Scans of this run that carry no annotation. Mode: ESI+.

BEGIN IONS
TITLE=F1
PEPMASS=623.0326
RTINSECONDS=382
540.0055 999
623.0331 913
477.9872 377
558.0184 309
475.9918 269
393.9724 263
455.9856 196
413.9770 170
415.9715 158
541.0039 145
END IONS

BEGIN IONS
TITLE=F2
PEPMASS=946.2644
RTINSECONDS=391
325.2346 999
644.0058 493
326.2392 237
645.0079 75
134.9928 56
336.9204 50
641.0671 47
338.2061 47
END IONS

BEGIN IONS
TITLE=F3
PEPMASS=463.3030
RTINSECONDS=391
294.3146 999
463.2993 677
312.3224 218
109.1085 95
98.9850 85
177.1180 79
155.0096 77
211.1478 76
140.0716 74
363.2716 69
END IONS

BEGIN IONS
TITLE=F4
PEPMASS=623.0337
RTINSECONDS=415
623.0326 999
540.0050 987
477.9896 397
393.9690 329
558.0153 324
475.9960 237
415.9713 215
455.9889 192
541.0109 163
413.9748 131
END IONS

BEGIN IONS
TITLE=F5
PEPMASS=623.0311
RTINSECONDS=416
540.0051 999
623.0345 797
477.9843 460
558.0148 327
475.9941 279
393.9670 249
413.9725 217
455.9817 181
415.9681 165
331.9569 138
END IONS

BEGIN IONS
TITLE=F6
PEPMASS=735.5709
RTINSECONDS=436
379.2804 999
184.0741 671
380.2828 233
185.0760 57
381.2737 56
184.0376 47
125.0015 31
END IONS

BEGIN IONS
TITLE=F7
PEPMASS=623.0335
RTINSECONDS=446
540.0018 999
623.0335 811
477.9839 353
455.9888 327
558.0157 269
475.9940 243
331.9544 234
393.9606 196
415.9690 187
413.9792 187
END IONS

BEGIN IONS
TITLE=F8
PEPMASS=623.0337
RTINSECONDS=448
623.0286 999
540.0039 856
477.9891 573
558.0186 377
455.9824 225
393.9726 161
541.0070 157
331.9491 138
475.9996 112
351.9620 109
END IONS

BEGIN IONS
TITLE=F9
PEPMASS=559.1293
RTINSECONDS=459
559.1288 999
301.0549 26
357.0692 24
225.0408 23
227.0361 17
285.0148 17
287.0119 17
355.0771 15
303.0211 14
224.0636 13
END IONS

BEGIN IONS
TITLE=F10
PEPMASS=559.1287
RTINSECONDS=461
559.1302 999
357.0399 34
301.0762 33
305.0246 32
300.0530 30
301.0467 29
227.0192 28
515.3469 28
287.0066 25
224.0666 23
END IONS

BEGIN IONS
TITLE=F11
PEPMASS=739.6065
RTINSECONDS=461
381.2946 999
184.0737 500
382.2986 253
185.0801 150
381.2142 78
186.0825 56
125.0009 41
383.3068 34
244.9749 31
298.9967 31
END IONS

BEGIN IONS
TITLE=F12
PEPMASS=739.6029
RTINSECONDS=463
184.0739 999
381.2984 336
186.0802 207
185.0701 124
382.2983 123
557.4953 65
736.5059 37
681.5013 35
381.1556 34
239.2067 33
END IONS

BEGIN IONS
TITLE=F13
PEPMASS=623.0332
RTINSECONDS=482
540.0061 999
623.0280 827
477.9913 521
558.0180 296
413.9750 244
393.9698 214
455.9807 198
475.9883 185
541.0085 179
331.9471 152
END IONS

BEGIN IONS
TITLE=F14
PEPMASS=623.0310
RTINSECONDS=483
540.0078 999
623.0357 775
477.9883 366
558.0143 342
475.9909 272
455.9863 235
393.9695 204
413.9772 178
331.9417 168
289.9429 134
END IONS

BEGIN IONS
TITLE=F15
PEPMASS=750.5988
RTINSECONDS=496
413.2632 999
184.0751 283
414.2660 261
301.1402 110
415.2761 53
361.2615 33
171.0079 33
END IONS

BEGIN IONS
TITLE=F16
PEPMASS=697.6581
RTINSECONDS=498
360.3217 999
184.0730 310
361.3288 146
362.3340 58
360.2272 52
END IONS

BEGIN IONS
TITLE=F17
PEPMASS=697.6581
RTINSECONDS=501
184.0750 999
360.3209 938
361.3252 213
176.0697 114
362.3293 80
514.4067 71
185.0776 67
529.4695 54
227.1180 54
652.4314 52
END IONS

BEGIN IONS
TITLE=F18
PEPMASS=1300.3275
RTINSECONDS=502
1300.3198 999
782.5768 612
783.5715 294
832.5839 225
711.5115 181
184.0752 172
833.5878 139
833.5390 138
773.5193 137
712.5444 114
END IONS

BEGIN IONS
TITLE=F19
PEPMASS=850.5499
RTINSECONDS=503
146.9831 999
782.5702 764
599.5092 351
783.5708 281
723.4901 252
184.0720 211
577.5173 202
578.5204 147
528.4766 141
600.4946 136
END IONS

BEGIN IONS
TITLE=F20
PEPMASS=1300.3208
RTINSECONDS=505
1300.3280 999
782.5798 509
832.5811 295
783.5599 226
711.5405 194
355.0628 162
784.5714 136
900.5999 99
713.5527 97
773.5216 96
END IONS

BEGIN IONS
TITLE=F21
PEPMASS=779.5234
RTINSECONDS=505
146.9834 999
599.4931 474
723.4895 385
184.0747 261
577.5146 261
724.4965 105
600.5099 101
652.4582 97
528.4733 85
164.9948 81
END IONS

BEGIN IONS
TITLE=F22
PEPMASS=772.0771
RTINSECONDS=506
184.0738 999
652.4717 137
146.9798 124
711.5457 109
760.5756 109
341.2972 106
196.0751 97
628.5289 90
627.5283 89
712.5439 80
END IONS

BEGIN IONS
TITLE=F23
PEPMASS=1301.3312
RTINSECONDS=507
1301.3271 999
1299.3248 873
782.5742 435
832.5971 176
1299.2081 153
783.5818 145
833.5823 118
371.0961 95
299.0669 90
355.0721 87
END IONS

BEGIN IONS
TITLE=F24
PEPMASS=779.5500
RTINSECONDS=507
146.9839 999
599.5016 524
723.4949 406
577.5184 328
184.0759 291
600.4999 147
578.5275 107
724.4930 97
652.4659 70
711.5392 67
END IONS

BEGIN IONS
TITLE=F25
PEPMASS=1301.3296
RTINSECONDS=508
1301.3312 999
1299.3254 783
782.5668 444
783.5690 203
832.5814 202
1299.1636 143
712.5497 107
723.4951 96
824.5624 96
833.5405 93
END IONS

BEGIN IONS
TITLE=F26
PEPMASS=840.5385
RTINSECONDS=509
184.0748 999
146.9860 281
782.5781 166
226.9530 154
723.4897 96
158.9643 89
652.5074 69
654.5435 66
208.0031 62
136.0965 56
END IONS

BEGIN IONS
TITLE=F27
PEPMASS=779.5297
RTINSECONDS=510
146.9837 999
599.4980 465
723.4927 372
577.5208 366
184.0756 360
600.5014 130
578.5134 89
528.4725 86
724.4908 86
164.9921 83
END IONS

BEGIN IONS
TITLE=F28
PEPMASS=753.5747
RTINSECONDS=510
146.9852 999
184.0748 909
573.4867 348
551.5045 298
361.2751 242
570.5248 226
697.4680 188
694.5269 163
362.2778 159
552.5070 151
END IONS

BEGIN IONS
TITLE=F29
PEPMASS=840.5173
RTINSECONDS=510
184.0742 999
226.9518 177
185.0787 152
146.9855 136
599.4819 122
782.5323 111
783.5646 77
652.5450 72
599.5223 71
651.5313 70
END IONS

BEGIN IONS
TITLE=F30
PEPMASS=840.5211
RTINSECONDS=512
184.0759 999
782.5690 174
146.9832 172
226.9563 141
185.0802 98
723.4939 92
599.4895 83
362.9113 75
653.5590 65
577.5057 64
END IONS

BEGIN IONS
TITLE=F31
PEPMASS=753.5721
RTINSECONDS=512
146.9843 999
184.0732 801
551.4998 276
573.4871 262
361.2753 256
697.4921 234
694.4986 200
552.5133 189
570.5325 178
551.4368 162
END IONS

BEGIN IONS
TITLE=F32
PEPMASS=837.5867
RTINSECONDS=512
184.0745 999
651.5345 132
146.9830 130
207.9993 103
650.5161 92
226.9533 69
185.0774 57
649.5199 40
652.5176 38
782.5828 38
END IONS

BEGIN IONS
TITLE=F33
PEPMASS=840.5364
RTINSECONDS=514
184.0753 999
226.9541 205
146.9866 191
185.0796 180
723.4989 115
782.5756 97
653.5574 82
652.5357 80
186.0822 76
707.1352 75
END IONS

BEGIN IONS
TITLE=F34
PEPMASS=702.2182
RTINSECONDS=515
184.0719 999
226.9541 425
355.0703 273
299.0583 212
264.2688 195
359.0258 177
225.0431 138
223.0562 136
373.0852 127
356.0693 122
END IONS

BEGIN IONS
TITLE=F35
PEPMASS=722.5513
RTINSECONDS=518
722.5517 999
184.0727 33
244.9776 15
560.4991 13
200.9549 13
226.9477 11
579.5331 9
666.4807 9
158.9564 9
203.0523 9
END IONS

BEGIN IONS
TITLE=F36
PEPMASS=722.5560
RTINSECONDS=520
722.5546 999
184.0765 62
542.5015 48
226.9567 36
200.9522 25
174.9568 21
135.0090 20
158.9609 12
666.4799 11
346.7886 11
END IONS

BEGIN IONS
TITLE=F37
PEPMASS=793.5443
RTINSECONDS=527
542.4882 999
666.4854 899
184.0726 821
725.5596 767
146.9824 401
667.4969 316
726.5565 285
543.4812 216
666.4189 146
655.5700 135
END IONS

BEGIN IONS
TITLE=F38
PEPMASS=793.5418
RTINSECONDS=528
542.4872 999
666.4821 919
725.5548 682
184.0742 541
667.4924 320
146.9855 316
726.5566 315
543.4918 216
668.4800 146
790.5406 103
END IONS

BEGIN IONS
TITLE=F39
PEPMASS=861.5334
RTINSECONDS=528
725.5516 999
542.4882 965
666.4847 825
726.5646 400
667.4919 369
184.0710 326
543.4944 290
207.9981 207
146.9842 181
727.5761 104
END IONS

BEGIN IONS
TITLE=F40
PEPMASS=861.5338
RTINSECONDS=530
666.4833 999
725.5499 863
542.4905 802
667.4933 406
146.9847 377
543.4949 293
726.5540 222
207.9982 195
200.9545 105
668.5005 102
END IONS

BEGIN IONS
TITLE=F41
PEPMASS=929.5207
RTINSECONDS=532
725.5552 999
666.4796 528
726.5593 356
542.4922 338
667.4813 231
146.9857 119
226.9452 117
485.3701 102
727.5635 101
184.0700 83
END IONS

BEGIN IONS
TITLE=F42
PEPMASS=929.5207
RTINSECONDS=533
725.5562 999
666.4778 566
726.5690 412
542.4881 380
667.4940 195
543.4944 162
727.5606 162
726.4913 154
790.5452 153
666.3765 102
END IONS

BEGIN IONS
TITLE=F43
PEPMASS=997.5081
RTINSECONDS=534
725.5598 999
666.4774 494
726.5533 313
542.4954 207
667.4750 190
727.5707 128
725.4539 123
543.4799 115
553.3843 95
727.5284 93
END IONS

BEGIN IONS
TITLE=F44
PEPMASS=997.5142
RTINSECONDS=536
725.5530 999
666.4791 532
726.5597 302
542.4955 259
727.5512 205
666.4194 181
667.4863 175
832.5749 90
790.5332 83
226.9426 71
END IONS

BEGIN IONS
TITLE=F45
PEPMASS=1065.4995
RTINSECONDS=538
725.5565 999
726.5554 403
666.4860 361
184.0750 255
667.4899 165
543.5006 105
725.4174 103
542.4926 89
1062.2172 78
184.0436 78
END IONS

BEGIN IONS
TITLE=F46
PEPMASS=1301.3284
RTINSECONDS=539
1301.3231 999
1299.3285 778
725.5533 258
726.5616 155
1299.1870 139
371.0934 103
355.0688 95
667.4891 65
666.4725 57
446.1093 54
END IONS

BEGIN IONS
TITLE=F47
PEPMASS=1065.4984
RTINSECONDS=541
725.5558 999
726.5558 575
184.0734 389
666.4913 300
542.4873 191
726.4709 129
727.5553 129
782.5294 120
226.9454 116
667.4944 114
END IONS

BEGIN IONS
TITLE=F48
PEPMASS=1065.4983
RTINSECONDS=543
725.5510 999
726.5600 564
666.4871 398
226.9550 229
542.4912 213
667.4915 198
725.4426 165
184.0760 144
666.4275 144
216.9245 121
END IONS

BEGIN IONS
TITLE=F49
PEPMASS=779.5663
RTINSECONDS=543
146.9846 999
599.4955 367
723.4850 289
184.0778 245
577.5198 239
600.5054 154
389.3020 122
666.4979 120
239.2359 118
200.9555 116
END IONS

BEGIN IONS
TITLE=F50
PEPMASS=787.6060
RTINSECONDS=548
184.0742 999
146.9827 155
185.0792 132
725.5594 81
666.4701 55
226.9488 46
200.9562 43
218.9223 40
601.4819 38
378.9191 37
END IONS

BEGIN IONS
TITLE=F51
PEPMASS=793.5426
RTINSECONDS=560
666.4835 999
542.4865 755
725.5529 400
146.9832 371
226.9471 330
667.4855 308
543.4962 305
726.5495 265
200.9568 203
216.9233 203
END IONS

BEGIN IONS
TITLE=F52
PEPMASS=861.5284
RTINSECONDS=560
858.1992 999
859.1973 739
857.2117 433
725.5597 340
666.4879 334
542.4893 263
543.4921 165
667.4807 165
726.5439 103
859.0876 96
END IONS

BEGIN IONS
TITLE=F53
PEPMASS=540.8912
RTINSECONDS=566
200.9520 999
264.2665 406
135.0061 152
158.9641 128
270.9749 107
226.9552 68
201.9617 58
252.2718 57
284.2977 52
265.2664 50
END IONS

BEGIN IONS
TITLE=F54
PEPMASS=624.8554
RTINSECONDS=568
622.0318 999
226.9521 295
623.0396 264
216.9234 173
158.9689 133
539.9990 132
200.9548 96
218.9247 91
621.8929 81
477.9929 54
END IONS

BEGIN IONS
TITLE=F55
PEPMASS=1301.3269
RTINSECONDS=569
1301.3271 999
1299.3265 523
725.5445 268
226.9554 261
726.5586 104
355.0592 85
431.0746 85
498.9044 80
158.9554 79
1299.1812 76
END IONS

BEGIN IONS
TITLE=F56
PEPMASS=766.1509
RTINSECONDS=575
766.1605 999
226.9512 606
184.0728 482
200.9563 293
218.9188 222
158.9664 209
164.0062 178
216.9295 174
226.9226 109
627.5387 102
END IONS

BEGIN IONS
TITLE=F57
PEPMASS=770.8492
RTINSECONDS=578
226.9505 999
158.9650 269
362.9343 226
164.0125 133
430.9180 108
294.9378 103
226.9031 96
200.9521 95
767.1458 62
216.9245 60
END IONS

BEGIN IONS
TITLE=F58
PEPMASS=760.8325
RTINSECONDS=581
184.0740 999
226.9535 270
216.9220 154
158.9637 80
185.0758 77
218.9238 49
352.8988 45
227.9537 37
420.8919 33
END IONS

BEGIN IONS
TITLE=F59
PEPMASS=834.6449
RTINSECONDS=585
226.9545 999
834.6458 285
184.0710 215
158.9648 145
649.5050 126
430.9113 112
270.9769 103
773.5156 101
362.9117 90
294.9448 86
END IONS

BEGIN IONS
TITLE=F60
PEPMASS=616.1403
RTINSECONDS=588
616.1401 999
358.0659 258
357.0703 229
167.0567 203
301.0562 147
240.0989 122
359.0704 119
239.0950 105
287.0033 100
302.0544 88
END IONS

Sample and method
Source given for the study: animalia
Acquired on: maXis
Preparation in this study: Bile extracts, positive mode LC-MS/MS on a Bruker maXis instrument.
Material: bile
Method: positive mode LC-MS/MS, maXis
Data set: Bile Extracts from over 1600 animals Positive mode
